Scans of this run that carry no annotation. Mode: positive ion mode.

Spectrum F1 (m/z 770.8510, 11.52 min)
121.063/23
123.041/51
158.963/170
181.083/48
195.099/26
196.979/20
200.953/35
209.078/25
216.922/41
226.951/1000
227.956/24
237.111/24
267.121/24
277.143/25
293.249/27
294.939/76
362.926/185
364.929/20
430.914/147
431.918/20
566.886/21
767.649/81
767.710/25
768.592/31
768.643/40

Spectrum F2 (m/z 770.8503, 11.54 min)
90.978/45
123.041/49
137.064/25
158.963/206
179.001/25
181.085/40
209.078/41
216.925/28
226.951/1000
227.952/51
237.109/23
293.134/20
293.244/58
294.937/64
295.151/26
311.140/24
362.929/262
383.206/21
430.915/108
441.215/22
499.267/26
767.640/49
768.029/20
768.652/30
768.711/26

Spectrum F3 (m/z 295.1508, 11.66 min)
90.977/1000
123.041/88
158.964/318
161.018/28
179.068/190
179.103/40
181.087/28
193.081/30
195.100/79
221.117/33
223.089/44
226.952/92
237.109/259
293.136/76

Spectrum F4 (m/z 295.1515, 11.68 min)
90.977/1000
123.041/70
158.964/417
163.071/30
179.066/262
179.109/38
180.070/38
195.100/42
221.114/46
223.089/39
226.950/44
235.093/78
235.129/87
237.107/185
293.138/29
295.150/124

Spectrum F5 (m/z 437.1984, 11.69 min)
121.060/75
123.042/62
132.989/44
135.001/40
137.057/46
162.997/129
164.071/40
175.033/61
179.069/94
181.081/100
185.111/52
193.084/158
197.077/64
205.082/59
207.101/49
209.080/104
223.095/68
224.098/49
231.059/48
235.138/48
237.113/132
251.129/42
303.136/41
307.117/40
307.155/39
311.153/42
319.191/62
321.147/49
323.155/42
349.157/46
349.202/55
377.261/44
389.251/43
434.286/43
435.198/144
437.193/1000

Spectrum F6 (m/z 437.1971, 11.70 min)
90.976/85
123.040/93
137.056/73
158.963/48
162.997/211
177.087/54
179.065/65
179.105/72
181.083/47
183.063/42
193.084/188
195.098/43
207.098/125
209.077/108
221.112/95
223.096/80
235.130/69
251.124/92
255.117/43
263.127/69
267.124/53
277.143/43
277.177/57
295.153/94
303.119/112
307.112/58
307.149/54
333.170/62
339.142/46
351.174/48
377.225/87
392.219/50
435.202/99
435.265/87
435.358/43
437.195/1000

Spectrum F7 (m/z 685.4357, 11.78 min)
90.976/19
123.041/28
124.043/8
132.987/7
137.061/8
158.963/24
159.038/8
179.067/13
181.088/8
193.083/8
195.099/13
197.081/7
198.084/8
209.080/15
216.921/41
218.921/11
226.952/49
237.111/14
253.105/21
255.121/9
267.118/13
269.137/8
285.132/8
293.141/7
295.150/7
311.149/8
325.166/9
365.193/9
381.186/8
437.194/9
682.642/9
683.340/10
683.438/10
683.539/7
683.628/21
685.437/1000

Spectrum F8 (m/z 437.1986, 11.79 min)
90.976/106
123.041/114
132.986/49
150.064/55
162.997/132
175.033/44
179.068/125
181.083/39
193.082/68
195.096/43
197.078/45
209.078/178
221.079/67
231.058/40
235.128/40
237.108/62
251.127/44
263.163/49
291.152/38
293.142/44
305.135/42
307.153/68
309.171/72
317.174/54
321.201/55
349.193/49
365.194/44
367.171/43
369.192/51
375.179/38
377.193/51
391.208/46
435.234/78
435.275/42
435.306/56
437.194/1000

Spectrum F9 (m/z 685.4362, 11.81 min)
90.977/14
123.041/14
137.057/16
158.963/35
163.074/9
179.065/10
179.104/9
181.045/8
181.082/13
184.979/7
193.087/7
197.079/8
200.954/9
205.044/8
216.921/34
226.951/53
235.125/7
237.108/12
253.105/10
255.120/12
267.118/8
271.113/7
279.160/7
293.170/8
295.117/8
309.121/7
309.163/7
323.153/10
337.162/8
351.178/7
437.192/7
439.199/7
682.619/7
683.444/12
683.594/17
685.436/1000

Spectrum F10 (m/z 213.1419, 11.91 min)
91.055/51
95.005/167
111.037/750
112.040/76
113.017/387
115.012/256
127.033/157
129.028/237
129.047/1000
130.050/137
131.025/202
133.023/133
144.980/67
145.043/348
147.037/477
148.040/55
148.976/180
150.970/53
158.971/128
162.992/473
164.991/285
167.065/52
172.988/224
174.986/115
195.093/82
195.129/154
196.127/63
199.107/102
213.141/157

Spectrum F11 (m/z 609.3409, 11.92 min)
90.976/37
123.041/20
132.988/25
135.000/11
137.056/31
158.963/53
179.067/24
181.082/26
193.082/10
197.079/13
200.951/422
201.956/13
203.030/11
205.046/13
207.100/12
226.952/75
237.110/38
251.095/11
253.104/10
255.123/13
268.937/14
268.963/18
270.976/11
271.115/13
279.119/12
283.118/11
295.150/20
297.130/10
323.144/12
336.929/42
337.160/15
606.427/15
606.509/11
607.324/83
607.411/16
609.341/1000

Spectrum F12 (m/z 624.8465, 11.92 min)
90.977/177
123.041/66
132.988/27
137.059/34
158.964/383
181.081/40
193.084/36
195.062/43
195.100/44
197.078/40
200.950/146
216.923/393
218.920/102
226.951/708
227.955/32
237.112/63
245.936/37
251.123/42
253.100/27
255.124/33
279.123/33
287.948/29
323.146/31
325.157/27
352.899/53
393.978/43
420.880/37
475.998/51
477.988/56
540.009/94
541.012/29
622.031/1000
622.543/30
622.623/30
623.031/166
623.316/67

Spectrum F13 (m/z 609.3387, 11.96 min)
90.976/15
123.042/14
132.985/14
135.001/9
137.058/15
158.964/41
177.087/10
181.084/8
193.084/18
195.096/9
200.952/364
205.041/15
216.919/18
223.095/9
226.950/53
237.113/11
238.109/10
251.092/9
255.118/13
268.956/13
270.980/16
271.118/9
279.119/8
293.138/9
307.154/8
323.147/15
336.925/66
349.165/9
355.066/9
381.186/9
404.914/10
606.420/9
607.326/103
607.386/9
607.512/12
609.340/1000

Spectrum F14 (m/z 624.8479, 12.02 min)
90.976/117
123.040/65
158.964/255
181.085/38
195.098/29
197.078/39
200.953/145
216.922/406
218.919/78
223.093/32
226.951/634
235.135/24
237.106/27
267.116/21
284.906/27
285.071/20
294.939/22
295.161/30
336.922/27
352.897/88
354.897/34
413.983/26
455.995/25
475.989/20
477.988/53
540.005/71
558.025/57
621.383/27
621.527/24
622.028/1000
622.617/21
623.036/181
623.326/86

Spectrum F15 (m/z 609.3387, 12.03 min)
90.977/10
123.039/7
132.985/6
135.003/10
158.963/14
181.083/7
193.087/8
197.077/6
200.952/216
216.922/6
226.950/18
237.109/8
283.262/5
336.926/30
606.512/5
607.325/57
607.424/6
609.338/1000

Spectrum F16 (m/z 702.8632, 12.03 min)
90.977/54
123.041/37
158.963/195
200.954/27
216.922/36
218.919/25
226.952/1000
227.956/31
294.938/48
362.925/121
430.911/53

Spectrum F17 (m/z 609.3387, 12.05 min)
90.976/9
123.041/5
158.964/17
181.084/6
200.951/191
216.922/9
218.919/5
226.952/22
251.123/6
253.104/5
336.925/29
607.324/74
609.339/1000

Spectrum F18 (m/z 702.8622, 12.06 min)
90.976/71
123.041/28
137.057/21
158.964/211
200.951/25
216.923/31
218.922/22
226.951/1000
227.955/33
228.951/24
294.936/40
362.927/124
430.913/64
699.369/21

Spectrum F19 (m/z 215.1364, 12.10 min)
80.948/42
95.006/75
111.037/149
113.015/101
115.012/123
127.031/31
129.028/77
129.047/209
130.048/46
133.023/53
133.960/34
134.024/22
144.980/113
145.042/36
147.037/235
148.038/25
148.978/319
150.975/234
155.042/25
158.972/225
160.970/125
162.992/1000
163.996/121
164.990/862
165.992/54
172.988/595
173.990/58
174.986/463
179.099/41
180.105/30
193.007/42
195.129/43
213.017/27
213.119/31
213.143/31
215.135/84

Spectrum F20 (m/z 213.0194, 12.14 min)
130.966/37
144.982/83
146.980/28
148.977/313
150.975/127
158.972/142
160.971/50
162.992/1000
163.995/43
164.990/374
172.988/434
174.986/158
213.019/22

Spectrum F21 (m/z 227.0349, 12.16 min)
144.982/65
146.980/25
162.992/1000
163.995/42
164.991/392
172.988/446
173.990/21
174.986/160
227.035/27

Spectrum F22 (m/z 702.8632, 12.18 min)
90.977/450
158.963/425
200.951/67
208.916/70
210.906/329
216.923/73
220.935/138
226.952/1000
235.912/166
236.906/138
246.864/152
247.872/65
262.920/67
264.871/121
277.903/241
278.894/431
282.884/201
288.856/88
288.921/318
304.892/111
306.892/105
318.795/328
336.799/134
362.926/106
366.794/125
384.804/81
430.848/70
430.910/84
454.695/67
474.709/108
492.713/95
560.704/64
564.700/370
565.703/71
582.706/81
632.682/82

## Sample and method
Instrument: maXis
Preparation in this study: Frozen tissue extracted with methanol-water (4:1); reverse phase C18 LC-MS/MS, positive electrospray, maXis II QTOF.
Run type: pooled QC
Method: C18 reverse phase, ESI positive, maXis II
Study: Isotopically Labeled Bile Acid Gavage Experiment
